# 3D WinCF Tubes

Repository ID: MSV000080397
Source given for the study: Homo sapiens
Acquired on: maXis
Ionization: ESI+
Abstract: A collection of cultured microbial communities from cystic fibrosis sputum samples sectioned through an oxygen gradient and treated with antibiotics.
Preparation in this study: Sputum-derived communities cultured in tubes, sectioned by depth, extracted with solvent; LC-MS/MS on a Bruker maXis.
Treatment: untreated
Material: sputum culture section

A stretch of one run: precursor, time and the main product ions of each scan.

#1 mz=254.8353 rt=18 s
x: [196.116, 195.113, 194.129, 167.119, 147.105, 140.072, 125.071, 122.101, 112.897, 99.063]
RelativeIntensity: [172, 999, 179, 185, 79, 167, 179, 85, 163, 82]

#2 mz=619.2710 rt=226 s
x: [585.365, 559.010, 532.015, 445.201, 369.970, 343.049, 322.140, 321.132, 277.147, 101.063]
RelativeIntensity: [117, 107, 107, 145, 117, 107, 182, 999, 130, 115]

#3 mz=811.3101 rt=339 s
x: [712.257, 524.048, 427.134, 426.137, 425.137, 409.158, 320.925, 140.065, 120.987, 102.058]
RelativeIntensity: [100, 82, 129, 711, 999, 150, 73, 101, 78, 82]

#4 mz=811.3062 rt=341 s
x: [427.142, 426.138, 425.139, 409.176, 337.048, 269.024, 184.071, 162.054, 124.036, 86.100]
RelativeIntensity: [319, 670, 999, 160, 148, 137, 215, 144, 160, 148]

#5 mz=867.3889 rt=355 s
x: [582.118, 456.166, 454.172, 453.169, 450.227, 438.191, 437.192, 393.057, 176.063, 169.043]
RelativeIntensity: [146, 118, 484, 999, 115, 314, 545, 118, 166, 118]

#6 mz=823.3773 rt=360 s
x: [608.933, 439.201, 438.203, 437.194, 415.948, 338.045, 192.847, 185.074, 128.164, 120.086]
RelativeIntensity: [97, 102, 289, 999, 75, 84, 76, 74, 82, 82]

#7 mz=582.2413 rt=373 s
x: [490.192, 479.160, 478.225, 439.195, 438.200, 437.263, 437.194, 427.993, 133.068, 111.088]
RelativeIntensity: [96, 95, 96, 188, 437, 98, 999, 103, 93, 101]

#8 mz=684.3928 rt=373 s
x: [511.118, 438.207, 437.195, 366.163, 273.207, 272.201, 271.187, 270.188, 263.026, 179.017]
RelativeIntensity: [90, 141, 210, 83, 215, 999, 256, 734, 112, 83]

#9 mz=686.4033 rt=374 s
x: [446.052, 437.190, 343.004, 273.202, 272.770, 272.200, 271.191, 270.184, 190.063, 159.071]
RelativeIntensity: [85, 114, 93, 304, 73, 999, 188, 615, 72, 78]

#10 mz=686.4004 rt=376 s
x: [508.013, 381.199, 364.059, 273.207, 272.202, 270.226, 270.187, 159.114, 154.020, 120.991]
RelativeIntensity: [144, 151, 144, 175, 913, 151, 999, 154, 142, 179]

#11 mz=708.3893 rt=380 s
x: [438.194, 437.300, 437.194, 389.978, 297.074, 294.182, 184.074, 161.023, 135.006, 118.096]
RelativeIntensity: [414, 154, 999, 119, 139, 125, 136, 165, 128, 123]

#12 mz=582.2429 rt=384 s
x: [453.243, 447.183, 439.199, 438.199, 437.195, 317.009, 303.190, 303.128, 205.965, 185.008]
RelativeIntensity: [158, 222, 234, 392, 999, 167, 153, 303, 151, 148]

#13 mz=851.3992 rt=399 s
x: [807.990, 621.074, 442.859, 438.196, 437.194, 402.262, 193.140, 184.066, 133.080, 117.094]
RelativeIntensity: [151, 103, 108, 185, 999, 108, 118, 103, 105, 120]

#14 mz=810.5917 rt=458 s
x: [810.597, 751.524, 605.547, 414.970, 374.056, 185.072, 184.073, 160.040, 146.981, 98.985]
RelativeIntensity: [77, 112, 85, 76, 78, 86, 999, 86, 115, 88]

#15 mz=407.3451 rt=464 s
x: [351.192, 266.282, 264.271, 244.896, 191.178, 185.086, 184.072, 125.133, 92.892, 84.966]
RelativeIntensity: [126, 114, 315, 118, 199, 138, 999, 116, 136, 148]

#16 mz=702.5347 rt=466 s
x: [702.527, 503.304, 265.173, 221.131, 184.075, 177.115, 133.087, 122.947, 118.062, 89.056]
RelativeIntensity: [140, 98, 107, 101, 999, 130, 346, 94, 95, 230]

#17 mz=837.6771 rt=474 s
x: [834.711, 780.600, 779.605, 654.635, 339.260, 218.145, 198.873, 186.078, 184.074, 146.986]
RelativeIntensity: [237, 175, 168, 227, 156, 166, 166, 161, 999, 320]

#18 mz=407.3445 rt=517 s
x: [407.342, 264.269, 184.073, 152.018, 143.007, 129.072, 125.001, 98.987, 96.080, 86.098]
RelativeIntensity: [999, 477, 793, 102, 110, 106, 151, 117, 93, 190]

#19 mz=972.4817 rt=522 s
x: [660.295, 659.290, 655.334, 654.329, 638.309, 637.456, 637.303, 337.106, 333.240, 333.151]
RelativeIntensity: [131, 447, 144, 280, 573, 142, 999, 223, 272, 165]

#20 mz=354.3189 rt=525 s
x: [311.213, 198.833, 184.075, 172.106, 172.078, 162.056, 159.083, 131.090, 124.998, 99.060]
RelativeIntensity: [741, 644, 999, 644, 677, 784, 687, 730, 806, 634]

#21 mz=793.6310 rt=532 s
x: [605.552, 362.307, 266.173, 251.181, 250.177, 236.162, 221.177, 206.155, 185.077, 184.075]
RelativeIntensity: [130, 100, 142, 96, 248, 283, 92, 103, 442, 999]

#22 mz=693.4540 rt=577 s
x: [693.456, 691.514, 551.485, 550.490, 549.493, 437.220, 353.246, 329.235, 280.259, 221.141]
RelativeIntensity: [999, 399, 174, 290, 508, 179, 153, 174, 151, 151]

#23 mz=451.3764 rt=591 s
x: [451.380, 436.483, 304.986, 286.321, 282.312, 258.295, 228.235, 226.254, 198.222, 126.151]
RelativeIntensity: [999, 968, 649, 721, 906, 628, 659, 690, 731, 649]

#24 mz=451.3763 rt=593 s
x: [451.377, 436.488, 340.318, 258.276, 230.261, 226.254, 198.218, 151.008, 115.085, 97.105]
RelativeIntensity: [999, 769, 395, 465, 427, 604, 422, 320, 326, 353]

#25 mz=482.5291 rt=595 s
x: [482.529, 480.550, 464.513, 317.172, 286.306, 255.282, 254.284, 236.251, 228.279, 123.141]
RelativeIntensity: [599, 999, 157, 127, 116, 127, 309, 131, 114, 129]

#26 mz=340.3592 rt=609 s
x: [340.360, 300.173, 296.290, 255.279, 223.106, 188.074, 173.071, 121.072, 90.980, 88.075]
RelativeIntensity: [999, 100, 87, 112, 89, 93, 91, 108, 86, 176]

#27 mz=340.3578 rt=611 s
x: [340.357, 295.141, 278.137, 268.307, 256.134, 229.122, 225.123, 184.887, 96.082, 89.081]
RelativeIntensity: [999, 118, 112, 140, 110, 132, 120, 132, 125, 114]

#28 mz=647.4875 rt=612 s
x: [647.483, 603.515, 588.351, 335.221, 277.217, 264.279, 255.088, 229.225, 184.077, 105.068]
RelativeIntensity: [999, 168, 176, 268, 168, 166, 208, 168, 174, 166]

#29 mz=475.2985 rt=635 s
x: [473.493, 363.177, 352.024, 347.255, 347.174, 308.118, 307.107, 252.054, 251.091, 251.047]
RelativeIntensity: [159, 433, 131, 157, 134, 121, 831, 243, 129, 999]

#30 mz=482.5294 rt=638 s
x: [482.533, 480.549, 480.519, 465.516, 464.514, 284.293, 282.312, 256.261, 254.286, 228.238]
RelativeIntensity: [522, 792, 999, 149, 185, 223, 175, 153, 220, 189]

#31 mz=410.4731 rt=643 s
x: [410.475, 339.198, 311.204, 272.141, 270.325, 242.145, 232.242, 201.080, 186.993, 107.083]
RelativeIntensity: [999, 72, 79, 70, 84, 76, 67, 67, 70, 90]

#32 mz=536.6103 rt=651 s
x: [536.613, 533.544, 523.219, 492.547, 414.072, 283.285, 282.278, 281.293, 235.957, 101.072]
RelativeIntensity: [834, 246, 114, 135, 118, 281, 999, 206, 127, 149]

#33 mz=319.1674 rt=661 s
x: [319.169, 259.120, 250.219, 238.117, 237.107, 224.757, 213.114, 200.136, 124.081, 97.052]
RelativeIntensity: [999, 234, 243, 211, 336, 240, 340, 199, 230, 346]

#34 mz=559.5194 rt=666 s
x: [559.524, 557.448, 553.408, 522.563, 522.349, 514.952, 445.193, 176.068, 162.011, 101.071]
RelativeIntensity: [999, 141, 115, 155, 126, 117, 160, 119, 164, 143]

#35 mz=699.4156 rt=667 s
x: [699.415, 643.529, 642.501, 578.500, 437.905, 244.101, 185.101, 184.077, 82.992, 80.952]
RelativeIntensity: [999, 210, 125, 125, 125, 145, 123, 244, 151, 125]

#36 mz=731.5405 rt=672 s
x: [727.564, 616.507, 615.476, 591.513, 590.528, 589.515, 533.505, 475.920, 184.073, 133.082]
RelativeIntensity: [272, 293, 332, 323, 332, 999, 194, 191, 479, 209]

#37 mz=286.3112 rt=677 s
x: [200.067, 189.081, 188.069, 186.058, 176.146, 176.067, 175.062, 147.069, 146.061, 107.060]
RelativeIntensity: [110, 159, 391, 174, 136, 146, 999, 216, 153, 112]

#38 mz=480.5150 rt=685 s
x: [480.519, 464.517, 310.347, 284.295, 258.270, 256.265, 254.285, 144.064, 97.102, 82.946]
RelativeIntensity: [999, 88, 72, 79, 56, 84, 74, 59, 56, 67]

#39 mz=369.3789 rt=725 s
x: [369.380, 325.325, 324.326, 237.000, 230.128, 213.115, 176.085, 175.147, 144.869, 135.001]
RelativeIntensity: [473, 223, 999, 227, 231, 657, 227, 242, 235, 265]

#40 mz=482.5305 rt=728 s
x: [482.534, 480.551, 464.518, 279.194, 258.279, 255.289, 226.256, 226.082, 176.068, 163.002]
RelativeIntensity: [999, 835, 326, 151, 222, 153, 160, 164, 324, 171]

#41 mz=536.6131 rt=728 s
x: [536.610, 494.552, 299.304, 283.314, 282.284, 254.288, 160.031, 147.014, 135.004, 97.074]
RelativeIntensity: [999, 154, 147, 260, 668, 156, 179, 260, 265, 143]

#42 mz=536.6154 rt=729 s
x: [536.614, 523.176, 482.532, 311.320, 282.326, 282.279, 281.047, 280.990, 255.260, 117.077]
RelativeIntensity: [999, 172, 177, 154, 207, 547, 161, 161, 177, 154]

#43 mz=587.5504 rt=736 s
x: [587.553, 585.533, 507.070, 356.983, 305.049, 283.277, 184.928, 141.109, 115.963, 73.925]
RelativeIntensity: [999, 172, 137, 160, 124, 122, 151, 149, 112, 139]

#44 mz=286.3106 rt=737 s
x: [216.098, 202.086, 188.070, 187.061, 186.056, 176.064, 175.063, 174.055, 147.070, 146.060]
RelativeIntensity: [99, 202, 228, 183, 156, 108, 999, 138, 167, 152]

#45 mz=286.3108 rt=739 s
x: [284.324, 215.131, 188.070, 186.056, 176.067, 175.062, 174.055, 147.066, 146.059, 100.116]
RelativeIntensity: [127, 127, 329, 142, 140, 999, 125, 224, 144, 125]

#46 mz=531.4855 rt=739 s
x: [531.482, 529.376, 269.040, 226.951, 203.069, 200.947, 189.013, 162.050, 147.016, 105.015]
RelativeIntensity: [999, 163, 104, 168, 106, 117, 120, 131, 115, 96]

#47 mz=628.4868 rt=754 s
x: [562.510, 561.506, 561.357, 560.502, 486.262, 365.981, 271.281, 226.956, 218.925, 158.961]
RelativeIntensity: [170, 659, 122, 999, 122, 122, 118, 265, 128, 122]

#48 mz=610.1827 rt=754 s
x: [418.988, 357.067, 356.067, 355.069, 299.062, 286.013, 285.013, 240.095, 239.093, 221.084]
RelativeIntensity: [608, 364, 381, 999, 774, 332, 825, 293, 770, 764]

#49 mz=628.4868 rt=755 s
x: [562.510, 561.501, 560.499, 430.492, 426.990, 320.859, 233.029, 158.973, 90.976, 89.062]
RelativeIntensity: [220, 687, 999, 124, 109, 104, 101, 101, 199, 104]

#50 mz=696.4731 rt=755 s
x: [562.516, 561.505, 560.594, 560.499, 492.523, 312.990, 311.289, 216.923, 215.050, 159.033]
RelativeIntensity: [245, 386, 133, 999, 249, 131, 192, 124, 118, 122]

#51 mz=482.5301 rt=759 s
x: [482.532, 480.553, 465.522, 464.517, 282.319, 268.301, 254.287, 227.245, 210.048, 101.073]
RelativeIntensity: [824, 999, 187, 210, 149, 169, 405, 107, 106, 144]

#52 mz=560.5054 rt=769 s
x: [560.512, 306.254, 298.021, 226.956, 226.115, 190.025, 176.082, 176.063, 162.052, 135.013]
RelativeIntensity: [999, 266, 266, 362, 305, 262, 358, 288, 284, 257]

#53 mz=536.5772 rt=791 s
x: [536.575, 508.552, 451.362, 289.263, 284.294, 268.851, 248.944, 158.964, 135.004, 56.911]
RelativeIntensity: [999, 60, 51, 53, 140, 68, 51, 51, 62, 59]
